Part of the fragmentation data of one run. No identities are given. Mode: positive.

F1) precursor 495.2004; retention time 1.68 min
mass/charge | RelativeIntensity
182.9712 | 62
199.8801 | 60
227.0713 | 74
229.0740 | 67
233.0712 | 89
242.1403 | 101
283.1031 | 60
307.1704 | 22
325.2025 | 50
333.9559 | 65
337.0060 | 84
337.0472 | 90
337.1039 | 999
338.0591 | 40
338.1012 | 226
339.1275 | 75
359.0754 | 65
366.1401 | 148
377.2061 | 57
405.0516 | 47
419.0304 | 67
459.1259 | 20
471.2510 | 67
477.2751 | 64
493.2655 | 59

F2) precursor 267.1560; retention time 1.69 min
mass/charge | RelativeIntensity
183.0867 | 72
194.0538 | 88
207.0665 | 90
215.0241 | 116
217.0675 | 96
225.0542 | 109
225.1089 | 83
239.1520 | 101
245.0325 | 55
247.0438 | 68
249.1325 | 92
250.0780 | 90
250.1709 | 81
259.0225 | 81
262.1034 | 48
263.0848 | 88
265.0890 | 81
267.1526 | 999

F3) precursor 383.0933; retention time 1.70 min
mass/charge | RelativeIntensity
102.1251 | 183
167.0446 | 180
168.0433 | 117
172.0721 | 162
183.0860 | 147
200.9893 | 210
201.9203 | 117
209.0764 | 147
210.0787 | 120
211.0950 | 171
224.1014 | 177
225.0945 | 132
235.1222 | 147
245.0461 | 216
262.0861 | 132
293.1057 | 105
297.2870 | 69
307.0937 | 156
313.1990 | 105
315.1144 | 123
322.2059 | 126
326.1552 | 132
331.2103 | 216
332.0375 | 126
342.1754 | 99
363.2264 | 180
381.0901 | 90
383.0907 | 999

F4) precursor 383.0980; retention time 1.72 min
mass/charge | RelativeIntensity
145.0440 | 137
177.0128 | 117
181.0901 | 140
185.0336 | 146
200.0942 | 87
212.1129 | 119
225.1013 | 245
229.0757 | 224
247.0203 | 117
247.0513 | 114
247.0917 | 128
271.1718 | 131
313.3750 | 122
331.2155 | 90
334.2218 | 90
355.1925 | 55
361.2301 | 99
373.0283 | 90
381.1894 | 149
383.0957 | 999

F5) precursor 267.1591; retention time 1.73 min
mass/charge | RelativeIntensity
94.0622 | 207
118.9826 | 157
178.0328 | 143
178.1036 | 121
189.1086 | 136
197.0120 | 207
205.0806 | 178
215.0222 | 100
223.0749 | 153
226.9975 | 139
239.2001 | 153
240.0100 | 61
243.0544 | 71
245.0699 | 178
247.0925 | 189
248.1058 | 96
249.1423 | 185
250.1376 | 86
250.1625 | 178
256.0284 | 125
263.0749 | 121
265.0979 | 46
265.2415 | 178
267.1561 | 999

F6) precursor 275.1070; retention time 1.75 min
mass/charge | RelativeIntensity
163.1104 | 36
166.0191 | 20
171.1315 | 63
181.0285 | 21
187.0646 | 46
196.1038 | 38
198.1084 | 52
207.0512 | 44
219.0135 | 55
225.0530 | 37
229.0446 | 40
229.0855 | 46
233.0693 | 88
247.0437 | 41
247.0874 | 29
258.1613 | 24
259.0196 | 53
275.1102 | 999

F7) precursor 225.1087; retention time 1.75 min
mass/charge | RelativeIntensity
105.0347 | 229
135.1217 | 107
140.1064 | 197
153.0977 | 122
155.0770 | 110
207.0359 | 119
207.0972 | 107
209.1756 | 153
225.1066 | 999

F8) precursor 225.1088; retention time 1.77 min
mass/charge | RelativeIntensity
105.0699 | 159
109.1023 | 148
113.0642 | 151
142.0969 | 140
149.0575 | 75
191.1503 | 166
207.0962 | 177
207.1398 | 172
223.1049 | 109
225.1108 | 999

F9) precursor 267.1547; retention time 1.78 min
mass/charge | RelativeIntensity
100.0737 | 159
123.0431 | 144
149.1287 | 104
155.1064 | 106
163.0743 | 84
167.1097 | 86
205.0007 | 77
205.0555 | 88
205.1957 | 95
209.2414 | 42
215.0238 | 93
218.0744 | 122
225.0370 | 95
229.0616 | 122
231.1452 | 55
239.1370 | 38
243.0165 | 155
244.9663 | 170
245.0007 | 93
246.1042 | 57
247.0419 | 77
247.2283 | 73
248.2473 | 75
249.1290 | 82
254.0319 | 168
265.0639 | 57
265.2504 | 130
267.1562 | 999

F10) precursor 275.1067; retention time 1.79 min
mass/charge | RelativeIntensity
84.0701 | 195
88.0435 | 168
105.0325 | 233
144.0836 | 116
149.9772 | 76
182.0918 | 144
193.0761 | 100
197.0089 | 116
221.8113 | 68
228.1696 | 119
238.1229 | 35
238.8836 | 141
247.0857 | 133
257.1003 | 314
257.1819 | 97
259.1066 | 119
275.1077 | 999

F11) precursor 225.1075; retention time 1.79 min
mass/charge | RelativeIntensity
90.0536 | 121
99.0387 | 127
107.0459 | 74
108.0934 | 129
181.1168 | 70
185.9907 | 94
187.0267 | 96
201.0191 | 66
207.1065 | 92
225.1103 | 999

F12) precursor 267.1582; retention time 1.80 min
mass/charge | RelativeIntensity
97.1061 | 258
109.0742 | 443
158.0901 | 355
159.0991 | 491
175.1146 | 105
181.0912 | 443
187.0213 | 475
207.1744 | 580
209.0607 | 355
213.1614 | 403
215.0192 | 306
234.1075 | 362
241.0351 | 411
249.0711 | 564
251.1518 | 169
262.9966 | 362
265.0417 | 387
265.1519 | 999

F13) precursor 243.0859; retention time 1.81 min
mass/charge | RelativeIntensity
85.0713 | 74
95.0458 | 97
109.0692 | 60
110.0989 | 82
121.0839 | 99
140.0514 | 129
155.0698 | 433
173.0638 | 54
181.0517 | 266
182.0523 | 86
184.0952 | 68
184.1384 | 85
185.0531 | 50
188.0273 | 51
193.0807 | 56
197.0769 | 56
205.0856 | 67
207.0623 | 133
209.1255 | 56
222.0329 | 78
225.0701 | 256
225.1423 | 47
226.0704 | 60
227.0871 | 61
235.0799 | 61
241.0491 | 56
241.1494 | 73
243.0820 | 999

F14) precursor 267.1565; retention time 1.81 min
mass/charge | RelativeIntensity
109.1062 | 90
151.0722 | 85
153.0824 | 117
163.0790 | 77
185.0953 | 106
209.0317 | 29
219.0650 | 138
221.0988 | 129
235.1249 | 131
245.0457 | 117
247.0012 | 85
247.0832 | 104
248.0899 | 104
249.1671 | 38
251.1522 | 96
251.1966 | 33
253.1622 | 98
254.0186 | 165
256.1256 | 102
263.0398 | 94
265.2508 | 100
267.1528 | 999

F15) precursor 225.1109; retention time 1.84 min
mass/charge | RelativeIntensity
159.9706 | 92
179.0654 | 72
180.9740 | 52
189.1168 | 173
190.0916 | 98
208.0242 | 87
209.1494 | 105
217.0838 | 50
225.1091 | 999

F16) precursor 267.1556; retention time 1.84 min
mass/charge | RelativeIntensity
139.0810 | 130
141.1128 | 79
149.0610 | 95
155.1033 | 65
156.0103 | 88
167.0245 | 54
186.0437 | 44
192.0828 | 89
193.0776 | 73
197.0101 | 86
197.0877 | 82
203.1427 | 97
205.0796 | 59
212.9694 | 65
214.9850 | 109
225.0729 | 82
228.9897 | 71
249.1783 | 51
250.1169 | 61
250.1469 | 104
251.0815 | 73
256.9669 | 53
261.0085 | 71
267.1561 | 999

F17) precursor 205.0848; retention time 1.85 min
mass/charge | RelativeIntensity
105.0373 | 203
151.0765 | 209
158.0826 | 233
187.0734 | 185
187.1148 | 45
188.0649 | 119
193.9651 | 92
205.0821 | 999

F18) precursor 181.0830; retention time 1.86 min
mass/charge | RelativeIntensity
93.0422 | 588
120.0751 | 646
165.0450 | 999
165.0922 | 500
170.9671 | 455

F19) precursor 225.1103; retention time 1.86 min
mass/charge | RelativeIntensity
105.0765 | 693
112.1201 | 811
127.1123 | 593
128.0470 | 524
200.9764 | 613
201.0279 | 603
206.9971 | 475
207.0732 | 386
207.0973 | 999
207.1377 | 603

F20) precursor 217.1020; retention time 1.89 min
mass/charge | RelativeIntensity
120.9785 | 319
126.9878 | 312
144.0792 | 999
151.0437 | 381
170.1533 | 319
171.0441 | 362
181.0751 | 275
182.1974 | 119
183.0267 | 237
183.1006 | 306
184.0924 | 156
185.0030 | 312
189.0531 | 400
197.0179 | 306
199.1424 | 81
200.0939 | 275
201.1118 | 319
202.1172 | 556
207.0442 | 543
215.0187 | 275

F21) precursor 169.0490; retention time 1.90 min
mass/charge | RelativeIntensity
109.0255 | 999
133.1026 | 533
141.0548 | 669

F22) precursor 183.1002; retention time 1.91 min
mass/charge | RelativeIntensity
93.0668 | 37
95.0443 | 64
95.0810 | 91
97.9636 | 51
99.0459 | 71
102.1087 | 44
115.9826 | 35
125.0611 | 140
126.0644 | 23
136.1002 | 37
138.0995 | 58
141.9604 | 30
147.0779 | 42
151.0777 | 45
165.0544 | 85
165.0875 | 391
166.0846 | 84
167.0848 | 34
177.9739 | 54
183.0971 | 999

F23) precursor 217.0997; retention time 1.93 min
mass/charge | RelativeIntensity
99.0475 | 304
100.0450 | 189
105.0224 | 130
105.0389 | 215
144.0784 | 109
160.9917 | 132
181.1128 | 125
183.0423 | 145
183.0624 | 130
183.1005 | 999
183.1279 | 182
184.1032 | 184
189.0427 | 257
195.0526 | 148
197.0133 | 112
201.0974 | 301
215.0203 | 138
217.0981 | 560

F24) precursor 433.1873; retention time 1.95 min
mass/charge | RelativeIntensity
118.0825 | 35
149.0714 | 26
156.1424 | 30
195.1050 | 31
208.0368 | 20
223.0494 | 30
223.0987 | 191
224.0870 | 28
225.1030 | 54
227.0964 | 32
231.1754 | 32
232.1202 | 26
233.0767 | 999
234.0813 | 107
235.0522 | 40
249.0748 | 29
260.1536 | 35
261.1175 | 52
264.1368 | 28
265.0956 | 35
273.0783 | 31
275.1170 | 25
289.0578 | 30
296.3221 | 21
346.1516 | 24
396.1765 | 25
431.0837 | 20
431.2224 | 19

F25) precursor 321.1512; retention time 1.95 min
mass/charge | RelativeIntensity
153.0930 | 161
183.1404 | 193
207.0555 | 165
208.9949 | 136
226.0111 | 215
233.0656 | 75
260.1624 | 201
269.0847 | 193
279.1626 | 158
303.0633 | 115
303.0894 | 61
303.1482 | 999
304.2368 | 47
304.7249 | 65
319.1224 | 390
319.2308 | 294

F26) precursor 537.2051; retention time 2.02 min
mass/charge | RelativeIntensity
151.0215 | 41
173.0524 | 62
193.1252 | 54
197.0935 | 44
223.0863 | 56
225.0805 | 46
225.1082 | 124
233.0770 | 65
243.0697 | 42
247.0877 | 42
257.0790 | 39
261.0646 | 53
270.1343 | 42
291.0884 | 44
299.1375 | 42
303.0487 | 80
303.0838 | 374
304.0881 | 82
315.1134 | 53
335.7776 | 42
337.1033 | 999
337.7913 | 41
338.1133 | 113
348.1925 | 45
365.1222 | 135
435.1218 | 87
436.1301 | 54
476.0822 | 46

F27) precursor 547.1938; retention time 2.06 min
mass/charge | RelativeIntensity
79.9273 | 16
115.9571 | 16
134.0147 | 16
184.1058 | 14
203.1402 | 14
218.0304 | 14
232.9898 | 19
233.0744 | 118
234.0836 | 18
235.0449 | 19
235.0787 | 18
237.0961 | 17
259.0446 | 19
261.1071 | 20
308.1649 | 14
319.0597 | 17
337.1030 | 999
338.0493 | 29
338.1133 | 173
339.1075 | 22
345.1340 | 14
365.1474 | 56
366.1418 | 13
375.0731 | 20
407.0701 | 18
427.0640 | 15
526.9988 | 23
529.1279 | 20

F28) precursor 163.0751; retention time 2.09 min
mass/charge | RelativeIntensity
105.0333 | 668
129.0916 | 185
144.0516 | 103
163.0733 | 999

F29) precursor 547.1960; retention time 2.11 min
mass/charge | RelativeIntensity
116.0586 | 16
156.0818 | 19
157.0879 | 19
175.0851 | 15
178.1113 | 18
202.1530 | 27
204.1559 | 36
225.0630 | 15
233.0293 | 29
233.0820 | 147
234.0750 | 33
235.0591 | 18
241.1521 | 21
243.0815 | 17
262.1079 | 16
263.0910 | 16
303.0892 | 68
336.0991 | 18
336.1681 | 17
336.9825 | 19
337.1038 | 999
338.0242 | 17
338.0518 | 19
338.1073 | 225
343.0953 | 19
365.1263 | 17
373.1178 | 24
458.1897 | 18

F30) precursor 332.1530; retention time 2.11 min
mass/charge | RelativeIntensity
119.0929 | 56
122.0397 | 57
137.0695 | 62
149.0231 | 53
149.0574 | 999
150.0600 | 71
151.1052 | 51
164.9104 | 44
167.0681 | 195
169.0560 | 64
172.0928 | 63
173.1230 | 44
183.0038 | 65
196.0920 | 103
211.0711 | 56
233.0778 | 55
237.0511 | 42
246.0330 | 36
257.1130 | 48
258.0936 | 54
267.0446 | 70
271.0685 | 64
275.1171 | 55
277.1842 | 46
287.1403 | 60
298.1512 | 42
311.0643 | 39
312.1064 | 39

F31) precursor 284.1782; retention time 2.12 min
mass/charge | RelativeIntensity
89.0634 | 230
99.0298 | 319
133.0830 | 643
137.1159 | 298
139.1080 | 371
141.1662 | 303
153.1300 | 225
163.1263 | 261
163.1445 | 261
167.0609 | 418
167.1683 | 298
169.0891 | 272
177.1056 | 241
177.1564 | 580
182.1622 | 230
195.1598 | 288
205.1891 | 340
221.0761 | 324
221.1409 | 293
223.2010 | 225
233.1021 | 235
237.1013 | 220
247.2385 | 999
249.1738 | 350
265.2258 | 450
265.2501 | 983
266.1583 | 282
282.1472 | 267

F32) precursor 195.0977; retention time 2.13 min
mass/charge | RelativeIntensity
91.0539 | 999
110.0363 | 775
164.0950 | 465
177.1637 | 551

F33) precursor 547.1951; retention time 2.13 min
mass/charge | RelativeIntensity
139.0828 | 11
157.0599 | 12
202.1392 | 22
204.1628 | 10
205.1460 | 12
205.1669 | 10
214.8734 | 13
232.1461 | 14
233.0443 | 18
233.0749 | 165
234.0792 | 14
235.0901 | 33
246.9214 | 14
252.9420 | 11
261.1003 | 18
303.0873 | 11
304.0848 | 10
321.1123 | 13
325.1976 | 15
337.1016 | 999
338.1067 | 242
339.0911 | 22
339.1115 | 25
355.1181 | 11
369.1199 | 13
369.7247 | 16
388.0450 | 13
435.1372 | 13

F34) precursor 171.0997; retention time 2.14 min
mass/charge | RelativeIntensity
109.0704 | 98
109.1005 | 102
125.1037 | 167
126.0964 | 112
135.0817 | 90
153.0941 | 163
156.0253 | 92
171.0976 | 999

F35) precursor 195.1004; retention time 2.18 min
mass/charge | RelativeIntensity
81.0544 | 112
91.0525 | 204
93.0734 | 124
121.0371 | 157
135.0316 | 137
153.9002 | 45
170.9508 | 62
176.0484 | 109
178.1066 | 221
190.9699 | 139
195.0987 | 999

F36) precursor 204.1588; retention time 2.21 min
mass/charge | RelativeIntensity
79.0569 | 155
95.0832 | 118
102.1388 | 32
105.0333 | 177
109.0640 | 96
121.1045 | 182
123.0767 | 230
124.0814 | 78
133.0643 | 121
142.1130 | 115
144.1364 | 174
151.0740 | 683
169.0512 | 99
169.0867 | 999
182.9339 | 56
185.1077 | 54
185.1381 | 174
185.7775 | 150
186.1024 | 104
186.1243 | 153
186.1562 | 212
187.0715 | 503
187.0933 | 627
188.0982 | 193
188.1158 | 182
189.1078 | 118

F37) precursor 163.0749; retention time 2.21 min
mass/charge | RelativeIntensity
105.0145 | 99
105.0375 | 571
144.0628 | 80
146.1277 | 34
155.8007 | 99
163.0777 | 999

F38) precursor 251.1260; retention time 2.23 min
mass/charge | RelativeIntensity
131.0445 | 68
137.1341 | 60
177.0860 | 72
191.1740 | 66
195.0841 | 54
203.0450 | 59
213.0674 | 90
214.9893 | 113
215.0308 | 25
220.0819 | 82
228.0301 | 66
233.1209 | 59
234.0874 | 65
235.1009 | 62
241.0105 | 79
249.1538 | 120
251.1291 | 999

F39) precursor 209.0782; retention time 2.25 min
mass/charge | RelativeIntensity
105.0403 | 55
123.0390 | 20
127.0759 | 18
149.0551 | 84
162.1309 | 27
167.0748 | 20
174.0915 | 21
178.0662 | 28
179.0462 | 17
181.0884 | 17
190.0193 | 15
190.0414 | 17
190.0743 | 25
190.1206 | 63
191.0943 | 15
191.1130 | 19
191.1335 | 35
192.0813 | 6
193.0870 | 16
194.0340 | 26
194.0673 | 20
195.0503 | 17
209.0775 | 999

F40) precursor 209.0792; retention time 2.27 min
mass/charge | RelativeIntensity
104.9987 | 137
105.0221 | 135
105.0359 | 232
109.0668 | 87
111.0796 | 111
113.0099 | 57
123.0453 | 135
149.0613 | 381
164.0801 | 59
190.1165 | 390
191.0961 | 77
193.1137 | 184
194.0691 | 115
209.0784 | 999

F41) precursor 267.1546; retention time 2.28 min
mass/charge | RelativeIntensity
95.0884 | 87
98.1089 | 111
118.0935 | 134
125.0608 | 73
136.1095 | 71
139.1166 | 92
161.0961 | 153
165.0818 | 96
165.1249 | 132
167.0992 | 97
170.0940 | 162
172.0892 | 94
177.0118 | 82
196.0937 | 71
207.2025 | 99
210.9690 | 92
231.0012 | 75
245.0478 | 94
249.0595 | 75
249.1074 | 71
250.0778 | 94
254.7772 | 49
265.2286 | 23
267.1555 | 999

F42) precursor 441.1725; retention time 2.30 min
mass/charge | RelativeIntensity
118.0458 | 75
124.0340 | 76
169.0829 | 113
181.0452 | 81
185.0333 | 75
193.1217 | 82
199.0603 | 78
203.0624 | 69
204.0540 | 107
206.1240 | 200
233.0363 | 198
233.0786 | 826
241.0757 | 89
249.1395 | 73
251.0416 | 75
251.1312 | 161
267.1208 | 82
271.0380 | 82
285.0488 | 69
301.0669 | 75
301.0994 | 73
308.1682 | 100
310.2160 | 70
315.0744 | 73
328.1042 | 70
336.1006 | 86
352.1510 | 130
441.1761 | 999

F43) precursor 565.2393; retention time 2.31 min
mass/charge | RelativeIntensity
167.0211 | 37
187.0403 | 39
222.1236 | 44
225.0995 | 45
233.0681 | 41
236.1652 | 57
239.0796 | 56
249.1421 | 43
251.0711 | 74
251.1230 | 999
252.1292 | 212
276.0196 | 36
283.1226 | 55
287.1929 | 43
292.1015 | 35
318.1448 | 34
334.1635 | 50
337.1150 | 225
338.0998 | 97
365.1366 | 99
366.1357 | 41
366.1537 | 58
376.2157 | 37
384.1287 | 37
407.1095 | 37
435.1280 | 53
519.2615 | 40
546.2211 | 49

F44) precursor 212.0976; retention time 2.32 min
mass/charge | RelativeIntensity
95.0418 | 28
98.9767 | 85
105.0360 | 494
125.0919 | 48
133.0534 | 28
135.0813 | 65
136.1314 | 45
148.9844 | 61
149.0017 | 54
149.0247 | 59
149.0598 | 999
150.0390 | 48
150.0649 | 111
151.0632 | 145
151.1112 | 67
153.0896 | 47
164.0472 | 49
167.0190 | 34
167.0760 | 49
169.1085 | 20
169.1308 | 97
189.1193 | 37
193.0814 | 33
193.1178 | 49
195.0620 | 44
195.0995 | 129
196.0569 | 50
196.0840 | 41

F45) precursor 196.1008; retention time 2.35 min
mass/charge | RelativeIntensity
100.0772 | 449
105.0339 | 591
135.0381 | 693
147.0481 | 520
153.0498 | 530
155.9736 | 724
163.0790 | 612
172.9830 | 408
176.9081 | 765
179.0442 | 968
190.9611 | 245
196.1033 | 999

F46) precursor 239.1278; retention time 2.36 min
mass/charge | RelativeIntensity
98.0613 | 103
99.0482 | 135
105.0367 | 144
106.0379 | 168
117.0774 | 146
117.0944 | 139
123.0780 | 211
145.0950 | 103
156.9866 | 101
163.0385 | 127
163.0759 | 999
164.0758 | 106
165.0931 | 113
166.0801 | 103
172.0502 | 180
180.0872 | 159
181.0565 | 122
181.0879 | 89
193.0686 | 154
195.1086 | 106
197.0383 | 101
199.9638 | 94
211.1314 | 142
221.1184 | 175
222.0960 | 101
222.1152 | 115
223.0858 | 130
223.1970 | 137

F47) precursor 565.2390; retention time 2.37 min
mass/charge | RelativeIntensity
151.0428 | 62
207.0496 | 64
220.1557 | 96
233.0758 | 66
241.1325 | 60
249.0900 | 84
249.1182 | 75
250.1039 | 57
251.1235 | 999
252.1115 | 82
252.1327 | 99
253.1330 | 75
260.1251 | 69
267.1040 | 78
299.0717 | 58
303.0821 | 303
304.0876 | 101
305.1353 | 56
323.1548 | 75
326.0766 | 56
337.1053 | 559
338.0701 | 69
338.0984 | 131
365.1399 | 193
396.1245 | 55
411.0886 | 59
435.1297 | 147
563.1627 | 66

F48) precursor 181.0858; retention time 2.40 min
mass/charge | RelativeIntensity
138.9778 | 242
140.9496 | 207
141.9592 | 91
153.0739 | 197
163.0783 | 999
175.0108 | 212
181.0823 | 676

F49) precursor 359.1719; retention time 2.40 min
mass/charge | RelativeIntensity
105.0330 | 94
105.0751 | 55
124.0822 | 137
135.0817 | 68
155.0956 | 74
163.0741 | 999
164.0756 | 121
166.0971 | 60
170.0423 | 69
170.0894 | 226
171.1007 | 68
173.0695 | 75
181.0806 | 56
186.1143 | 55
206.1180 | 85
229.1119 | 74
235.1198 | 76
237.0733 | 125
238.0816 | 217
245.1546 | 74
261.1554 | 55
283.1592 | 65
288.0965 | 60
303.1497 | 78
311.9864 | 67
342.2371 | 71
357.1963 | 72
359.1695 | 832

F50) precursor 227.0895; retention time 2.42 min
mass/charge | RelativeIntensity
123.0756 | 70
141.0554 | 93
149.0289 | 73
153.0431 | 112
155.0705 | 170
160.0990 | 82
163.1010 | 154
166.1288 | 86
167.0816 | 112
173.0348 | 73
177.0583 | 106
181.0465 | 152
182.1230 | 66
182.1571 | 398
183.0556 | 82
183.1216 | 79
184.1185 | 64
191.1083 | 86
191.1456 | 152
203.0603 | 108
207.1057 | 117
209.0614 | 64
209.1488 | 103
209.1752 | 77
211.0800 | 222
211.0990 | 376
211.1277 | 93
227.0872 | 999

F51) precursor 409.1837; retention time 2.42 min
mass/charge | RelativeIntensity
136.0603 | 37
169.0933 | 56
173.0783 | 38
178.0701 | 35
179.1155 | 39
183.0559 | 40
203.0231 | 37
203.1014 | 42
207.1005 | 43
209.0731 | 119
225.0786 | 40
235.0833 | 41
245.0665 | 37
253.1468 | 51
261.0347 | 40
278.1668 | 54
285.0585 | 42
305.1641 | 43
321.2150 | 51
363.1184 | 40
364.2152 | 41
390.1346 | 49
391.2070 | 46
407.0979 | 45
407.1852 | 245
407.2286 | 44
407.2668 | 38
409.1848 | 999

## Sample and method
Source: Homo sapiens
MS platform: maXis
Study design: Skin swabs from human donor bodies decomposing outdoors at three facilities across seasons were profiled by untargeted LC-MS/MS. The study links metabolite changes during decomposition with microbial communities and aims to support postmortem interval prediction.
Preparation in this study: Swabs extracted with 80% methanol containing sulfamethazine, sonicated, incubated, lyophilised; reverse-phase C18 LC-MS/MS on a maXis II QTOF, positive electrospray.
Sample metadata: extract: 80% methanol; treatment: decomposition of donor body outdoors; material: skin swab; clinical group: deceased; method: reverse phase C18, positive ESI, maXis II
Title: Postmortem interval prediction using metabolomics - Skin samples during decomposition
